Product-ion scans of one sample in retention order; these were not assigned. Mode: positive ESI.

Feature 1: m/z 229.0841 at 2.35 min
115.030 = 7 / 125.048 = 22 / 142.043 = 5 / 153.082 = 5 / 168.049 = 3 / 181.079 = 47 / 183.073 = 100 / 184.077 = 8 / 229.082 = 5

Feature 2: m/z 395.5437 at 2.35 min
70.036 = 50 / 72.052 = 57 / 86.033 = 55 / 86.069 = 100 / 120.057 = 61 / 129.080 = 70 / 143.097 = 99 / 171.057 = 60 / 171.130 = 79 / 175.100 = 63

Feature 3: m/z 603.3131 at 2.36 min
70.036 = 6 / 136.054 = 10 / 147.055 = 18 / 169.114 = 14 / 197.111 = 20 / 233.114 = 8 / 244.115 = 100 / 245.118 = 13 / 407.186 = 9 / 603.313 = 18

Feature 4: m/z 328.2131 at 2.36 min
70.036 = 34 / 72.052 = 6 / 120.057 = 3 / 129.080 = 3 / 136.054 = 6 / 169.114 = 13 / 183.131 = 5 / 229.140 = 100 / 230.143 = 7

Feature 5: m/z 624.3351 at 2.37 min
127.064 = 8 / 155.061 = 12 / 187.090 = 14 / 357.169 = 19 / 454.225 = 49 / 455.228 = 14 / 511.249 = 8 / 540.004 = 13 / 622.029 = 100 / 624.335 = 11

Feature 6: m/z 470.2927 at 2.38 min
70.036 = 29 / 86.069 = 23 / 127.064 = 26 / 147.055 = 63 / 155.061 = 29 / 183.131 = 100 / 189.069 = 22 / 211.128 = 57 / 260.147 = 27 / 357.205 = 37

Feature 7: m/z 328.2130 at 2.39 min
70.036 = 41 / 72.052 = 7 / 120.057 = 3 / 169.114 = 20 / 183.131 = 5 / 197.111 = 4 / 229.139 = 100 / 230.142 = 8

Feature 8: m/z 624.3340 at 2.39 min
127.064 = 6 / 155.061 = 8 / 171.057 = 6 / 187.090 = 6 / 357.168 = 7 / 454.225 = 16 / 455.227 = 5 / 477.985 = 5 / 540.004 = 13 / 622.029 = 100

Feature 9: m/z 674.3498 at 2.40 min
127.063 = 6 / 147.055 = 12 / 155.061 = 8 / 171.057 = 7 / 233.114 = 14 / 244.115 = 100 / 245.118 = 14 / 261.110 = 9 / 504.241 = 18 / 505.244 = 6

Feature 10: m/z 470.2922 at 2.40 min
70.036 = 85 / 86.033 = 58 / 86.069 = 70 / 120.057 = 64 / 127.064 = 72 / 129.080 = 100 / 155.061 = 86 / 171.057 = 81 / 183.131 = 98 / 189.070 = 68

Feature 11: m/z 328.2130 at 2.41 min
70.036 = 49 / 72.051 = 9 / 86.069 = 5 / 120.058 = 5 / 129.079 = 6 / 169.114 = 29 / 183.130 = 6 / 197.111 = 5 / 229.140 = 100 / 230.143 = 8

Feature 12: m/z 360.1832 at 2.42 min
70.036 = 65 / 86.069 = 6 / 116.046 = 47 / 120.057 = 75 / 121.061 = 6 / 217.117 = 100 / 218.121 = 9 / 245.114 = 8 / 263.126 = 67 / 264.130 = 7

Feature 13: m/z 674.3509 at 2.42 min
70.036 = 5 / 147.055 = 11 / 233.113 = 14 / 244.115 = 100 / 245.118 = 14 / 261.110 = 8 / 268.153 = 5 / 407.186 = 5 / 504.242 = 18 / 505.245 = 5

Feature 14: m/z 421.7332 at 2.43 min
72.052 = 30 / 86.069 = 23 / 129.079 = 25 / 143.096 = 27 / 171.057 = 42 / 171.130 = 100 / 175.100 = 46 / 199.127 = 34 / 256.152 = 28 / 300.109 = 24

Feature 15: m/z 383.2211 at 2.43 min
70.036 = 6 / 86.069 = 4 / 116.047 = 7 / 127.064 = 59 / 155.061 = 100 / 156.064 = 5 / 183.131 = 7 / 215.123 = 9 / 240.156 = 10 / 268.153 = 8

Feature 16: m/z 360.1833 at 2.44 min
70.036 = 62 / 116.047 = 50 / 120.057 = 79 / 121.060 = 6 / 217.118 = 100 / 218.121 = 9 / 245.114 = 7 / 263.126 = 48 / 264.129 = 6 / 360.184 = 3

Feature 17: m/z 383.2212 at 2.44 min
70.036 = 16 / 86.069 = 5 / 116.046 = 7 / 127.064 = 100 / 128.066 = 6 / 155.061 = 98 / 156.064 = 6 / 183.131 = 6 / 215.123 = 14 / 240.156 = 5

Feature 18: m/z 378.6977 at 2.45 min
70.036 = 31 / 84.053 = 30 / 110.047 = 95 / 127.064 = 50 / 129.079 = 83 / 155.061 = 61 / 166.042 = 45 / 234.109 = 25 / 251.137 = 42 / 263.126 = 100

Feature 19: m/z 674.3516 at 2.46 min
147.055 = 11 / 227.088 = 4 / 233.114 = 14 / 244.115 = 100 / 245.118 = 14 / 261.110 = 8 / 268.153 = 5 / 407.186 = 5 / 504.242 = 18 / 505.245 = 6

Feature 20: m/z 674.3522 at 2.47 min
147.055 = 13 / 227.088 = 4 / 233.114 = 14 / 244.115 = 100 / 245.118 = 14 / 261.111 = 8 / 268.153 = 5 / 407.186 = 5 / 504.242 = 17 / 505.245 = 5

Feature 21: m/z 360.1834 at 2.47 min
70.036 = 56 / 116.047 = 55 / 120.057 = 80 / 121.060 = 7 / 148.054 = 4 / 217.118 = 100 / 218.120 = 9 / 245.114 = 8 / 263.126 = 39 / 264.129 = 4

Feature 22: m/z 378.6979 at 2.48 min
70.036 = 30 / 84.053 = 32 / 110.047 = 87 / 120.057 = 29 / 127.063 = 31 / 129.080 = 80 / 155.061 = 41 / 166.041 = 41 / 251.136 = 44 / 263.126 = 100

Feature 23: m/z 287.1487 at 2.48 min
70.036 = 47 / 112.063 = 30 / 116.047 = 56 / 120.057 = 16 / 127.064 = 22 / 155.061 = 24 / 169.089 = 48 / 186.117 = 57 / 197.086 = 23 / 214.114 = 100

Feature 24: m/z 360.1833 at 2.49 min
70.036 = 61 / 71.039 = 3 / 116.047 = 55 / 120.057 = 84 / 121.061 = 7 / 148.055 = 3 / 217.118 = 100 / 218.120 = 9 / 245.114 = 8 / 263.126 = 29

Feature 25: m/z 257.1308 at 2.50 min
70.036 = 14 / 86.069 = 21 / 93.018 = 5 / 110.047 = 100 / 120.057 = 30 / 166.041 = 12 / 178.115 = 7 / 234.110 = 6 / 235.104 = 20 / 251.137 = 5

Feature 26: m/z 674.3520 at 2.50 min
70.036 = 6 / 127.064 = 8 / 147.055 = 12 / 155.061 = 9 / 171.058 = 6 / 233.114 = 15 / 244.115 = 100 / 245.117 = 14 / 261.110 = 8 / 504.242 = 15

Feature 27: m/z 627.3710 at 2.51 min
169.114 = 40 / 183.131 = 43 / 197.111 = 67 / 211.128 = 44 / 217.103 = 100 / 244.115 = 54 / 312.181 = 70 / 318.155 = 49 / 411.254 = 80 / 627.369 = 56

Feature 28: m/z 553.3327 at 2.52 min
70.036 = 6 / 147.055 = 21 / 183.131 = 16 / 211.128 = 25 / 215.123 = 6 / 227.088 = 6 / 244.115 = 100 / 245.118 = 14 / 385.201 = 4 / 553.332 = 10

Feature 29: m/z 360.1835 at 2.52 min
70.036 = 52 / 100.050 = 5 / 116.047 = 53 / 120.057 = 85 / 121.060 = 7 / 148.055 = 3 / 217.118 = 100 / 218.121 = 10 / 245.114 = 8 / 263.126 = 22

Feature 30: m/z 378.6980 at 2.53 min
70.036 = 29 / 84.053 = 37 / 110.046 = 95 / 120.057 = 32 / 129.080 = 100 / 166.042 = 40 / 223.140 = 20 / 234.109 = 20 / 251.136 = 43 / 263.126 = 93

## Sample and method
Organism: Bacillus sp.
Instrument: impact HD
Preparation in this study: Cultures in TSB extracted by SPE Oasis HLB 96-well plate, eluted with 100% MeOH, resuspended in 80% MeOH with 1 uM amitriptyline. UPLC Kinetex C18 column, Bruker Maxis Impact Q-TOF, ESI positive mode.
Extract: SPE HLB, 100% MeOH elution
Medium: TSB
Material: culture extract of skin isolate
Setting: human skin isolate
Title: Human Skin Microbiome Isolates
